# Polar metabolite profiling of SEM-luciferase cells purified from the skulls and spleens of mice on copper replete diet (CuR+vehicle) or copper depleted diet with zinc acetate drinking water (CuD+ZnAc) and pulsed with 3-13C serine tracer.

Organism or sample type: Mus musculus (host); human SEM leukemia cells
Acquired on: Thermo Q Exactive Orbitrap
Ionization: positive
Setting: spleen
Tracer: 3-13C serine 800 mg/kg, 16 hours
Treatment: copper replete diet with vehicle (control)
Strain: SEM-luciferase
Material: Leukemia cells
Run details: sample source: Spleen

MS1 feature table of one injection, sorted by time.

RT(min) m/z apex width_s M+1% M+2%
6.56 385.055 3.6e5 25 - -
6.56 345.065 2.8e5 27 - -
6.56 435.194 2.8e5 112 - -
6.56 486.326 1.4e5 34 - -
6.56 527.401 1.2e5 10 - -
6.56 355.324 1.1e5 7 - -
6.56 415.367 1.1e5 16 - -
6.56 163.148 1.1e5 16 - -
6.56 483.379 1.0e5 19 - -
6.56 522.219 9.7e4 14 - -
6.56 296.086 8.0e4 9 - -
6.57 709.484 2.0e5 58 - -
6.57 257.021 1.8e5 15 - -
6.57 178.158 1.2e5 19 - -
6.57 144.987 1.1e5 24 - -
6.57 337.315 1.0e5 15 - -
6.57 312.264 9.7e4 17 - -
6.57 198.112 8.4e4 9 - -
6.59 128.953 2.1e5 34 - -
6.59 193.001 1.7e5 72 - -
6.59 144.101 1.4e5 31 - -
6.61 385.110 4.8e5 16 - -
6.61 207.122 1.5e5 66 - -
6.61 164.066 1.4e5 44 - -
6.61 191.163 1.2e5 28 - -
6.63 236.010 2.9e5 42 - -
6.65 632.937 9.6e4 16 - -
6.65 368.406 8.8e4 6 - -
6.65 836.886 7.2e4 7 - -
6.67 445.310 1.1e5 8 - -
6.67 356.152 1.1e5 43 - -
6.67 174.127 1.0e5 20 - -
6.67 288.218 1.0e5 29 - -
6.67 125.107 9.8e4 9 - -
6.69 302.232 4.0e5 96 - -
6.69 214.069 3.0e5 17 - -
6.69 173.132 1.1e5 10 - -
6.69 95.060 9.3e4 15 - -
6.71 140.081 2.9e5 8 - -
6.71 300.190 2.7e5 228 - -
6.71 137.082 2.6e5 7 - -
6.71 165.113 2.3e5 25 - -
6.71 136.086 2.0e5 24 - -
6.71 597.937 1.9e5 14 - -
6.71 266.165 1.5e5 64 - -
6.71 445.952 1.4e5 7 - -
6.71 305.130 1.4e5 23 - -
6.71 432.255 1.2e5 24 - -
6.71 796.511 1.2e5 19 - -
6.71 118.090 1.1e5 15 - -
6.71 185.091 9.6e4 8 - -
6.73 175.107 3.9e5 19 - -
6.73 166.097 1.9e5 77 - -
6.73 255.037 1.7e5 7 - -
6.73 214.226 1.3e5 56 - -
6.73 213.158 1.1e5 17 - -
6.73 162.091 1.0e5 22 - -
6.73 294.044 9.8e4 20 - -
6.73 196.060 9.5e4 9 - -
6.73 152.034 8.5e4 12 - -
6.75 172.066 5.5e5 17 - -
6.75 145.099 3.3e5 16 - -
6.75 449.312 1.3e5 54 - -
6.75 295.142 1.1e5 27 - -
6.75 151.029 1.1e5 19 - -
6.75 283.181 1.0e5 13 - -
6.75 258.162 9.8e4 17 - -
6.75 214.142 9.6e4 19 - -
6.75 354.211 9.6e4 19 - -
6.77 218.984 1.7e5 19 - -
6.77 187.071 1.3e5 14 - -
6.77 316.209 9.1e4 21 - -
6.79 166.053 4.8e5 17 - -
6.79 537.158 8.6e4 17 - -
6.81 810.102 2.6e5 21 41 -
6.81 178.158 1.1e5 14 - -
6.83 431.359 5.2e5 74 - -
6.83 204.085 2.1e5 53 - -
6.83 386.143 1.4e5 64 - -
6.83 351.031 1.4e5 21 - -
6.83 335.960 1.3e5 9 - -
6.83 415.367 1.2e5 12 - -
6.83 329.952 1.1e5 10 - -
6.83 483.023 9.5e4 14 - -
6.83 125.107 9.4e4 21 - -
6.83 131.085 8.7e4 17 - -
6.85 300.983 1.6e5 14 - -
6.85 366.121 1.1e5 13 - -
6.85 250.024 1.1e5 16 - -
6.85 140.985 9.1e4 6 - -
6.86 687.949 3.4e5 24 35 -
6.86 319.995 3.1e5 20 - -
6.86 289.239 1.5e5 57 - -
6.86 173.055 1.3e5 39 - -
6.86 709.931 1.2e5 22 - -
6.86 125.082 1.2e5 13 - -
6.86 477.995 1.0e5 10 - -
6.86 186.112 9.8e4 28 - -
6.86 238.085 9.7e4 10 - -
6.86 196.132 9.4e4 10 - -
6.86 420.296 8.8e4 10 - -
6.88 173.020 1.7e5 21 - -
6.88 156.080 1.6e5 68 - -
6.88 115.086 1.3e5 15 - -
6.88 210.111 1.2e5 34 - -
6.88 114.066 1.0e5 15 - -
6.90 123.084 9.6e4 10 - -
6.92 211.017 3.4e5 22 - -
6.92 334.020 2.1e5 22 - -
6.92 98.984 1.1e5 13 - -
6.92 227.099 1.1e5 22 - -
6.92 147.091 9.4e4 8 - -
6.92 433.306 8.4e4 9 - -
6.94 291.002 4.6e5 25 - -
6.94 304.990 3.2e5 17 - -
6.94 224.974 2.2e5 22 - -
6.94 148.981 1.7e5 17 - -
6.94 473.236 1.4e5 31 - -
6.94 292.997 1.4e5 16 - -
6.94 269.203 1.3e5 36 - -
6.94 399.373 1.3e5 66 - -
6.94 321.995 1.2e5 13 - -
6.94 312.982 1.2e5 19 - -
6.94 196.982 1.1e5 13 - -
6.94 227.172 1.0e5 15 - -
6.94 367.003 1.0e5 6 - -
6.94 362.953 9.9e4 12 - -
6.96 320.987 2.3e5 15 - -
6.96 406.110 2.3e5 24 - -
6.96 101.107 1.9e5 30 - -
6.96 87.091 1.9e5 121 - -
6.96 366.957 1.8e5 17 - -
6.96 126.127 1.2e5 34 - -
6.96 172.096 9.9e4 6 - -
6.96 527.401 9.9e4 14 - -
6.96 102.091 9.4e4 13 - -
6.98 256.169 1.5e5 80 - -
6.98 331.030 1.4e5 13 - -
6.98 303.038 1.2e5 13 - -
6.98 845.411 1.2e5 16 - -
6.98 255.037 1.1e5 15 - -
6.98 299.150 1.1e5 25 - -
6.98 439.357 9.6e4 6 - -
6.98 168.076 8.8e4 6 - -
7.00 73.076 5.4e5 17 - -
7.00 326.075 3.6e5 10 - -
7.00 382.059 3.6e5 20 - -
7.00 359.023 2.5e5 16 - -
7.00 160.180 1.5e5 58 - -
7.00 353.071 1.5e5 12 - -
7.00 267.076 1.2e5 24 - -
7.00 198.112 1.1e5 30 - -
7.00 436.316 9.2e4 12 - -
7.00 240.191 9.1e4 13 - -
7.00 115.050 8.8e4 8 - -
7.00 194.084 8.6e4 7 - -
7.02 457.295 1.2e5 9 - -
7.04 271.035 4.1e5 31 - -
7.04 231.045 2.2e5 20 - -
7.04 118.090 1.2e5 12 - -
7.04 324.203 1.1e5 17 - -
7.08 354.211 9.6e4 8 - -
7.10 300.990 2.1e5 21 - -
7.10 129.138 9.3e4 12 - -
7.10 329.970 9.1e4 9 - -
7.10 658.476 9.1e4 9 - -
7.10 377.307 9.0e4 9 - -
7.12 332.969 4.1e5 13 - -
7.12 298.991 3.1e5 22 - -
7.12 343.279 1.8e5 81 - -
7.12 759.541 9.1e4 10 - -
7.14 334.965 3.6e5 14 - -
7.14 327.973 3.3e5 17 - -
7.14 71.939 1.9e5 82 - -
7.14 762.561 1.3e5 27 - -
7.14 318.974 1.2e5 13 - -
7.14 214.142 1.2e5 12 - -
7.14 118.081 1.0e5 47 - -
7.14 338.144 9.9e4 8 - -
7.14 736.510 9.8e4 9 - -
7.14 446.359 9.6e4 10 - -
7.14 432.255 9.0e4 9 - -
7.15 245.188 2.4e5 123 - -
7.15 300.065 2.4e5 35 - -
7.15 336.964 2.1e5 12 - -
7.15 814.432 1.2e5 19 - -
7.15 290.231 1.1e5 10 - -
7.15 326.975 1.0e5 7 - -
7.15 172.096 1.0e5 8 - -
7.17 844.408 1.9e5 76 - -
7.17 135.101 1.5e5 80 - -
7.17 106.086 1.2e5 27 - -
7.17 118.090 1.1e5 9 - -
7.17 343.131 1.0e5 10 - -
7.17 326.994 1.0e5 28 - -
7.19 227.172 1.1e5 12 - -
7.23 309.029 2.5e5 67 - -
7.23 259.043 2.3e5 36 - -
7.23 219.992 2.1e5 22 - -
7.23 282.123 1.3e5 13 - -
7.23 191.163 1.2e5 20 - -
7.25 148.096 4.5e5 20 - -
7.25 229.114 1.3e5 29 - -
7.25 242.207 1.2e5 79 - -
7.25 174.127 1.0e5 19 - -
7.25 118.090 1.0e5 5 - -
7.27 153.090 4.5e5 12 - -
7.27 146.165 3.5e5 56 - -
7.27 89.107 2.8e5 23 - -
7.27 327.066 2.6e5 15 - -
7.27 230.002 2.5e5 8 - -
7.27 155.087 1.9e5 6 - -
7.27 173.055 1.6e5 31 - -
7.27 343.028 1.5e5 14 - -
7.29 117.113 5.0e5 10 - -
7.29 303.057 3.9e5 14 - -
7.29 405.078 3.4e5 14 - -
7.29 387.070 3.1e5 23 - -
7.29 250.045 1.8e5 7 - -
7.29 156.101 1.7e5 72 - -
7.29 199.143 1.4e5 51 - -
7.29 323.050 1.4e5 12 - -
7.29 354.971 1.3e5 36 - -
7.31 715.992 5.7e5 24 - -
7.31 239.135 4.4e5 36 - -
7.31 115.050 1.6e5 13 - -
7.31 196.060 1.6e5 30 - -
7.31 126.066 1.6e5 34 - -
7.31 293.088 1.5e5 20 - -
7.31 115.086 1.4e5 10 - -
7.33 202.034 3.6e5 12 - -
7.33 168.068 3.3e5 30 - -
7.33 220.079 2.7e5 24 - -
7.33 260.069 1.7e5 32 - -
7.33 158.081 1.6e5 58 - -
7.33 327.018 1.5e5 10 - -
7.33 299.150 1.5e5 13 - -
7.33 238.087 1.4e5 15 - -
7.33 245.228 1.3e5 17 - -
7.35 273.050 5.7e5 14 - -
7.35 243.043 5.4e5 21 - -
7.35 344.986 5.0e5 23 - -
7.35 225.069 4.7e5 22 - -
7.35 237.103 4.6e5 10 - -
7.35 80.948 4.2e5 15 - -
7.35 137.082 3.8e5 7 - -
7.35 340.992 3.7e5 25 - -
7.35 721.984 3.6e5 10 - -
7.35 189.984 3.4e5 16 - -
7.35 202.070 3.0e5 22 - -
7.35 401.047 2.5e5 21 - -
7.35 140.081 2.5e5 13 - -
7.35 249.102 2.3e5 10 - -
7.35 314.073 2.2e5 8 - -
7.35 345.027 2.0e5 10 - -
7.35 227.052 1.9e5 21 - -
7.35 159.076 1.7e5 17 - -
7.35 205.080 1.7e5 9 - -
7.35 173.132 1.5e5 23 - -
7.35 155.044 1.4e5 17 - -
7.35 723.980 1.3e5 6 - -
7.37 250.982 4.5e5 25 - -
7.37 357.065 3.3e5 25 - -
7.37 219.094 2.1e5 23 - -
7.37 363.016 2.0e5 21 - -
7.37 348.055 1.7e5 16 - -
7.37 142.049 1.5e5 16 - -
7.37 230.171 1.4e5 62 - -
7.37 140.034 1.3e5 37 - -
7.37 96.080 1.2e5 75 - -
7.37 294.045 1.1e5 9 - -
7.39 190.034 5.1e5 21 - -
7.39 115.038 3.4e5 22 - -
7.39 221.062 2.8e5 17 - -
7.39 331.033 2.2e5 16 - -
7.39 199.021 1.8e5 10 - -
7.39 154.086 1.5e5 13 - -
7.39 185.091 1.3e5 25 - -
7.40 413.984 5.7e5 15 - -
7.40 156.028 5.5e5 18 - -
7.40 261.052 5.5e5 20 - -
7.40 208.043 4.2e5 18 - -
7.40 286.103 3.2e5 16 - -
7.40 233.061 2.8e5 20 - -
7.40 137.065 2.5e5 23 - -
7.40 144.029 2.4e5 21 - -
7.40 219.054 2.1e5 25 - -
7.40 218.063 1.8e5 17 - -
7.40 248.011 1.8e5 9 - -
7.42 231.045 1.7e5 9 - -
7.44 289.045 4.4e5 24 - -
7.44 85.076 4.1e5 14 - -
7.44 164.055 2.4e5 21 - -
7.44 222.109 1.8e5 84 - -
7.44 128.034 1.6e5 18 - -
7.44 188.127 1.4e5 66 - -
7.46 403.062 5.3e5 13 - -
7.46 375.073 4.5e5 21 - -
7.46 288.005 4.2e5 17 - -
7.46 230.042 3.6e5 14 - -
7.46 340.332 2.9e5 17 - -
7.46 209.042 1.8e5 9 - -
7.46 215.053 1.7e5 16 - -
7.46 123.080 1.4e5 10 - -
7.48 235.098 5.1e5 18 - -
7.48 323.967 4.5e5 21 - -
7.48 323.978 3.6e5 17 - -
7.48 235.104 3.5e5 16 - -
7.48 397.023 3.3e5 16 - -
7.48 279.034 3.1e5 14 - -
7.48 361.937 2.8e5 15 - -
7.48 114.115 1.9e5 48 - -
7.48 113.023 1.9e5 14 - -
7.48 234.036 1.6e5 15 - -
7.50 555.022 5.7e5 8 - -
7.50 359.941 5.1e5 15 - -
7.50 658.032 5.1e5 17 - -
7.50 873.046 3.5e5 7 88 100
7.50 872.048 3.5e5 7 - -
7.50 723.019 3.4e5 18 - -
7.50 339.032 3.4e5 14 - -
7.50 141.018 3.3e5 16 - -
7.50 603.030 3.2e5 16 - -
7.50 445.028 3.2e5 10 - -
7.50 337.036 2.4e5 13 - -
7.50 256.257 2.3e5 16 - -
7.50 185.044 2.2e5 13 - -
7.50 328.096 2.2e5 6 - -
7.50 329.027 1.9e5 10 - -
7.50 325.974 1.3e5 13 - -
7.52 551.027 5.1e5 9 - -
7.52 79.007 4.9e5 17 - -
7.52 550.028 4.8e5 16 - -
7.52 79.227 4.7e5 17 - -
7.52 79.451 4.6e5 16 - -
7.52 79.005 4.0e5 16 - -
7.52 310.101 4.0e5 14 - -
7.52 505.018 3.9e5 14 - -
7.52 259.052 3.8e5 15 - -
7.52 79.449 3.7e5 15 - -
7.52 129.018 3.7e5 13 - -
7.52 556.020 3.6e5 14 - -
7.52 111.007 3.6e5 16 - -
7.52 258.056 3.6e5 14 - -
7.52 662.026 3.5e5 16 - -
7.52 194.065 3.2e5 16 - -
7.52 609.021 3.2e5 17 - -
7.52 656.035 3.1e5 13 - -
7.52 452.019 3.0e5 11 - -
7.52 298.028 2.9e5 10 - -
7.52 79.673 2.6e5 16 - -
7.52 78.785 2.5e5 17 - -
7.52 291.002 2.3e5 11 - -
7.52 341.028 2.2e5 14 - -
7.52 79.671 2.2e5 16 - -
7.52 78.784 2.1e5 16 - -
7.52 171.076 2.0e5 26 - -
7.52 196.096 1.6e5 80 - -
7.52 167.033 1.6e5 16 - -
7.54 660.029 5.2e5 16 - -
7.54 316.085 4.1e5 15 - -
7.54 876.043 3.8e5 7 - -
7.54 274.084 3.3e5 14 - -
7.54 713.995 3.3e5 23 - -
7.54 447.025 3.1e5 11 - -
7.54 310.299 2.9e5 17 - -
7.54 215.064 2.7e5 16 - -
7.54 409.055 2.4e5 22 - -
7.54 253.086 2.3e5 16 - -
7.54 282.269 2.3e5 16 - -
7.54 279.062 2.2e5 16 - -
7.54 289.993 2.1e5 17 - -
7.54 411.099 2.0e5 11 - -
7.54 208.168 1.9e5 118 - -
7.54 181.998 1.7e5 20 - -
7.54 174.127 1.7e5 8 - -
7.54 450.983 1.7e5 6 - -
7.54 155.106 1.6e5 115 - -
7.56 257.068 5.0e5 17 - -
7.56 203.065 3.9e5 22 - -
7.56 296.086 2.9e5 25 - -
7.56 199.059 2.6e5 23 - -
7.56 197.044 2.4e5 16 - -
7.56 194.084 2.2e5 25 - -
7.56 347.081 1.8e5 60 - -
7.56 267.188 1.6e5 125 - -
7.56 146.081 1.3e5 14 - -
7.58 314.096 5.2e5 13 - -
7.58 290.125 3.3e5 13 - -
7.58 175.147 2.3e5 109 - -
7.58 468.360 2.2e5 24 - -
7.58 143.081 1.8e5 29 - -
7.60 361.070 5.0e5 8 - -
7.60 178.122 5.0e5 26 - -
7.60 114.054 3.6e5 20 - -
7.60 209.152 3.0e5 96 - -
7.60 370.115 2.7e5 21 - -
7.60 415.062 2.4e5 15 - -
7.60 124.072 2.0e5 13 - -
7.60 116.143 1.8e5 100 - -
